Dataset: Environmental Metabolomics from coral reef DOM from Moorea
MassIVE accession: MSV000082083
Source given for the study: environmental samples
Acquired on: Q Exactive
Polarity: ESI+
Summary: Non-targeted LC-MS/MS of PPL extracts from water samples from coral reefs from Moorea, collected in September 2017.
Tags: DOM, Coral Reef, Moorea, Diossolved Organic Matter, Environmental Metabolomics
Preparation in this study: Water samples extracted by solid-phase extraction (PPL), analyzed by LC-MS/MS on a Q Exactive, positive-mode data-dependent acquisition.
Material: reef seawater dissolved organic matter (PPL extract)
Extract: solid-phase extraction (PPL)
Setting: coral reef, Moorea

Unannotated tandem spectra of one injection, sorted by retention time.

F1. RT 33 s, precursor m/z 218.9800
peak_mz;INTENSITY
98.978;1
116.988;1
134.999;3
144.983;1
153.009;1
154.967;1
162.994;3
172.978;4
182.962;1
190.989;17
200.973;23
218.984;100

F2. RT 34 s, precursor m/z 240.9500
peak_mz;INTENSITY
84.960;5
100.025;1
105.004;2
128.019;2
134.036;3
146.030;2
157.036;10
158.036;33
159.066;3
166.989;3
175.045;9
176.047;26
176.973;3
181.047;11
190.989;3
192.990;3
193.986;3
194.982;50
199.988;2
200.076;2
200.974;16
212.958;14
213.060;1
217.952;7
217.999;11
218.984;58
220.985;2
223.044;1
230.969;54
235.963;5
240.953;100

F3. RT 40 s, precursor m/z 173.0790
peak_mz;INTENSITY
83.049;1
90.903;1
99.980;4
111.044;1
111.080;2
117.991;29
131.930;1
132.006;1
136.001;21
141.007;2
149.941;2
150.016;1
159.017;2
173.079;100

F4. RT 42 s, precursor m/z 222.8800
peak_mz;INTENSITY
82.014;2
84.012;6
89.059;1
99.044;1
100.024;4
102.022;14
117.055;3
120.032;4
135.081;2
149.023;7
149.096;1
155.019;2
163.075;2
163.112;2
164.921;100
179.082;1
181.978;46
199.927;3
199.989;33
204.994;4
205.098;1
205.136;1
208.955;3

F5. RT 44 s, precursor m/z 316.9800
peak_mz;INTENSITY
80.948;1
162.993;2
172.978;17
190.989;100
195.995;3
214.005;35
224.941;6
242.951;19
247.957;6
252.935;1
260.961;4
265.967;23
265.994;1
270.946;43
270.974;2
275.919;1
275.948;1
293.928;3
293.960;16

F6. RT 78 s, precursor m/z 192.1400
peak_mz;INTENSITY
86.060;1
91.054;2
100.076;4
104.071;1
109.065;1
110.009;1
119.049;78
119.994;1
128.019;5
132.066;1
133.065;1
146.096;1
160.087;2
164.107;1
174.092;1
192.139;100

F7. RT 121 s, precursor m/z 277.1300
peak_mz;INTENSITY
259.116;100
260.129;1

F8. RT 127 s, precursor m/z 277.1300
peak_mz;INTENSITY
259.116;100

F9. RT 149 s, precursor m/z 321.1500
peak_mz;INTENSITY
275.102;1
275.137;1
303.141;100
321.151;71

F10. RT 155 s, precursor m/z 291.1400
peak_mz;INTENSITY
107.086;1
115.075;2
129.055;2
138.055;4
139.059;6
139.076;1
169.070;1
226.110;5
228.102;2
240.126;5
245.128;2
246.113;1
247.145;1
255.150;11
259.116;100
273.094;6
273.124;4
273.160;13
274.108;2
291.139;83

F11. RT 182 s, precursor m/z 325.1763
peak_mz;INTENSITY
108.081;9
110.060;5
119.086;3
124.076;13
136.076;100
141.055;5
145.102;4
153.102;65
155.071;13
173.096;9
176.071;4
176.108;3
190.087;4
190.123;8
215.107;3
218.118;25
220.098;3
230.118;7
246.114;3
247.145;7
250.144;15
261.123;5
262.108;8
265.118;3
278.139;41
279.135;7
280.117;4
289.116;5
290.103;5
290.138;4
293.113;4
307.128;20
307.166;14
308.114;8
308.151;4
325.178;56

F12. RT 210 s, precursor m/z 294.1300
peak_mz;INTENSITY
87.044;1
138.128;2
188.107;2
190.086;1
191.094;2
202.087;1
202.122;3
214.123;1
216.102;2
230.118;18
234.112;1
234.149;1
234.185;1
236.164;1
248.128;11
258.112;4
262.107;2
276.123;100
276.195;2
294.133;65

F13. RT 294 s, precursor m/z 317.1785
peak_mz;INTENSITY
79.055;29
81.070;100
83.049;28
83.086;28
93.070;94
95.049;34
95.086;94
105.070;29
107.086;83
109.065;48
109.101;34
111.081;41
119.086;36
121.065;56
121.101;38
123.081;37
123.117;58
131.086;41
135.081;49
135.117;28
139.076;32
145.101;43
149.133;31
153.091;31
157.102;38
159.118;29
163.075;46
171.118;31
173.133;54
177.092;33
181.086;36
229.089;28
243.138;37
271.135;54
299.130;63
299.169;36

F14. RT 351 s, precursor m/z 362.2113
peak_mz;INTENSITY
88.039;9
132.048;100
170.118;44
257.186;18

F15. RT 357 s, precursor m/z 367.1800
peak_mz;INTENSITY
107.086;35
109.065;36
119.086;37
121.101;29
123.080;28
133.101;31
157.101;28
159.080;28
159.117;48
161.096;40
171.117;30
173.096;34
175.112;27
183.117;30
185.133;27
203.107;30
215.108;35
229.122;36
243.138;40
257.116;29
257.154;33
271.134;35
275.126;30
285.149;63
289.144;42
303.124;29
303.160;87
307.155;33
313.144;41
321.138;29
321.171;28
331.154;79
332.156;31
349.166;80
350.167;51
367.176;100

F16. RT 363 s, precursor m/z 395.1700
peak_mz;INTENSITY
95.049;26
95.086;29
107.086;34
109.065;37
119.086;34
131.086;26
135.081;29
145.101;30
157.101;28
159.117;38
173.096;40
183.117;27
199.112;29
211.113;26
215.107;26
225.128;26
229.123;30
239.144;26
243.138;50
245.117;29
257.118;29
271.133;38
285.149;51
289.143;31
299.128;37
303.159;44
313.143;49
317.139;48
331.154;66
349.167;40
359.149;60
359.187;42
377.157;85
377.199;28
378.158;33
395.168;100

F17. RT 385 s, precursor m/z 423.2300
peak_mz;INTENSITY
93.070;46
95.049;33
95.085;39
97.065;31
107.086;45
119.086;39
121.101;39
131.086;35
133.101;33
135.081;32
145.101;30
149.096;33
153.139;100
157.102;38
159.117;30
161.096;42
163.076;33
169.102;33
171.117;38
173.096;40
175.112;31
213.128;31
229.123;35
296.095;67
299.127;37
313.143;30
327.123;34
327.159;38
341.176;37
345.134;30
359.187;44
369.170;33
378.172;33
387.180;51
405.151;37
405.194;53

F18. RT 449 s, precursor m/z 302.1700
peak_mz;INTENSITY
83.086;1
88.022;5
117.057;2
147.044;1
148.022;40
150.037;15
153.139;8
161.108;1
175.033;9
220.091;11
235.133;1
253.144;1
257.111;2
261.110;2
302.169;100

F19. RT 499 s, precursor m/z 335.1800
peak_mz;INTENSITY
81.070;11
93.070;20
95.049;13
95.086;18
99.044;11
105.070;13
107.086;20
109.065;12
109.101;16
119.086;18
121.065;13
121.101;17
123.081;17
133.102;16
145.101;15
149.096;13
157.102;11
159.117;18
161.096;11
171.117;20
173.096;12
175.112;12
187.113;11
197.133;12
211.148;11
243.138;11
257.154;18
271.169;19
275.165;13
289.180;14
299.164;16
299.201;20
303.159;22
317.175;26
317.210;27
335.184;100

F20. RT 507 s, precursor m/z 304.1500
peak_mz;INTENSITY
91.054;1
105.070;1
147.044;95
149.060;27
155.085;1
161.060;1
173.060;5
195.117;2
197.096;3
197.132;2
207.117;2
208.088;9
223.112;100
225.128;3
241.122;19
251.107;2
269.117;45
287.128;29

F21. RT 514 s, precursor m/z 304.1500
peak_mz;INTENSITY
105.070;1
113.060;1
147.044;65
149.060;26
173.060;8
195.117;4
197.096;1
197.133;2
207.117;2
208.088;10
223.112;100
225.128;5
241.122;19
269.117;23
287.128;42

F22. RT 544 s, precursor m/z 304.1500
peak_mz;INTENSITY
81.070;3
113.060;1
147.044;87
149.060;21
155.086;1
161.060;3
173.060;6
195.117;3
197.096;2
197.133;4
207.117;2
208.088;9
223.112;100
225.128;5
241.122;40
251.107;5
269.117;25
286.253;2
287.128;46

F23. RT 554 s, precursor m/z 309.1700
peak_mz;INTENSITY
81.070;2
91.054;3
93.070;2
95.086;3
101.023;15
107.086;5
109.101;2
111.081;2
119.086;19
121.101;5
123.117;1
125.096;2
131.086;4
133.101;2
135.081;2
135.117;2
145.101;1
149.096;2
151.039;2
153.091;6
163.148;2
173.133;1
179.107;2
189.091;2
191.119;2
191.143;5
207.102;10
209.154;5
225.112;2
231.138;3
235.096;2
245.154;5
246.157;2
263.164;6
291.158;4
309.168;100

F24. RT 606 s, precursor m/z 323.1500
peak_mz;INTENSITY
81.070;11
83.086;5
93.070;7
95.086;14
97.065;5
105.070;6
107.086;11
109.101;13
111.081;5
119.086;8
121.065;5
121.101;11
123.081;5
123.117;7
133.065;6
133.101;9
135.117;7
137.096;5
145.102;6
147.117;8
151.112;5
159.117;6
161.096;6
171.117;5
175.112;4
231.138;6
245.154;5
249.148;6
282.196;8
287.200;7
291.159;13
291.195;5
305.175;11
305.211;5
306.213;5
323.147;100

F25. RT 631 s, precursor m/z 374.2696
peak_mz;INTENSITY
79.055;10
81.070;13
86.097;44
91.054;11
93.070;17
95.049;12
95.086;17
97.065;7
105.070;25
107.086;19
109.065;4
109.101;14
119.086;22
121.101;16
123.117;8
125.084;15
126.091;20
130.086;6
131.086;10
132.102;7
133.101;16
135.117;9
137.133;5
145.101;26
147.117;17
157.102;4
159.117;21
173.133;13
185.132;5
187.148;8
215.180;7
226.144;100
243.175;9
346.275;4
356.330;8
374.275;100

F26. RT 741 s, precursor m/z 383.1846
peak_mz;INTENSITY
142.939;24
351.290;1
383.184;100

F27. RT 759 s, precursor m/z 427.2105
peak_mz;INTENSITY
142.939;14
347.254;2
385.179;1
386.182;11
427.211;100

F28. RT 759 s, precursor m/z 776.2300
peak_mz;INTENSITY
75.026;2
91.057;60
93.037;2
114.073;5
149.045;16
167.056;26
221.085;2
223.064;32
225.043;31
227.022;5
239.095;5
266.999;4
268.978;11
281.051;13
283.030;6
285.010;76
297.082;8
299.062;93
303.020;4
324.987;5
339.039;2
341.018;7
342.997;5
344.977;6
355.070;100
359.029;61
371.102;27
373.081;7
415.037;5
429.089;24
445.120;5
447.348;4
448.353;1
503.108;2

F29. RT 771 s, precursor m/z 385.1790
peak_mz;INTENSITY
124.018;2
268.264;5
324.328;13
385.180;100

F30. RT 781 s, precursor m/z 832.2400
peak_mz;INTENSITY
83.918;2
91.058;63
149.045;23
167.056;38
221.085;17
225.043;28
226.858;3
227.024;3
239.095;72
267.000;4
268.979;10
281.051;11
283.031;6
285.010;66
299.062;94
344.976;20
355.029;5
355.071;100
359.028;36
373.081;5
382.306;3
415.038;15
418.995;11
429.089;11
468.239;3
474.797;3
709.578;3

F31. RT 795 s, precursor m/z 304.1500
peak_mz;INTENSITY
84.960;3
91.054;1
113.060;7
147.044;100
149.060;24
157.014;1
173.060;6
195.117;1
197.097;1
197.133;6
207.118;4
208.089;5
208.883;2
223.112;94
225.128;7
226.894;4
237.909;4
239.904;1
241.123;44
251.107;2
257.885;1
269.118;34
280.868;1
287.128;66

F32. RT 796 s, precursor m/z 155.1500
peak_mz;INTENSITY
83.086;3
84.960;2
90.948;20
108.959;3
113.964;100
118.943;1
131.974;28
131.996;1
149.962;1

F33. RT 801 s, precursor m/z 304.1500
peak_mz;INTENSITY
84.960;1
113.060;6
147.044;77
149.060;17
157.014;1
161.060;2
173.060;5
180.888;2
195.117;3
197.097;1
197.133;5
207.118;2
208.088;5
208.884;8
223.112;98
225.128;10
226.894;10
237.910;3
239.905;3
241.123;52
251.107;2
252.885;1
269.118;59
280.866;4
287.128;100

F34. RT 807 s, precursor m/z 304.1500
peak_mz;INTENSITY
81.070;2
84.892;2
84.960;2
113.060;9
147.044;96
149.060;24
157.014;2
173.060;3
180.889;7
195.243;2
195.877;1
197.097;2
197.133;3
197.892;7
207.119;2
208.089;3
208.883;37
223.112;100
225.128;12
226.894;44
226.916;2
230.870;3
236.878;2
237.909;7
239.906;2
241.123;45
248.880;3
269.118;35
280.868;21
287.128;78
